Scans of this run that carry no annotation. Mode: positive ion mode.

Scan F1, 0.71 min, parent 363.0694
363.069 100
138.055 18
173.056 14
145.061 11
84.045 9
177.087 9
70.065 9
171.076 8
143.117 8
159.077 8
302.933 7
201.087 7
102.055 7
344.822 7
180.178 6
72.081 6
229.006 6
103.112 6
55.018 5

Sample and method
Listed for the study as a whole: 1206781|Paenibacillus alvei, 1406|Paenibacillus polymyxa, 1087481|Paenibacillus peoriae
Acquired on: Q Exactive
Sample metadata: treatment: uninoculated control; method: C18 positive mode Q Exactive; extract: methanol-water 1:1; material: spent coffee grounds; time: 2 days
Title: Paenibacillus in spent coffee grounds
Tags: Paenibacillus, Coffee, Food
Repository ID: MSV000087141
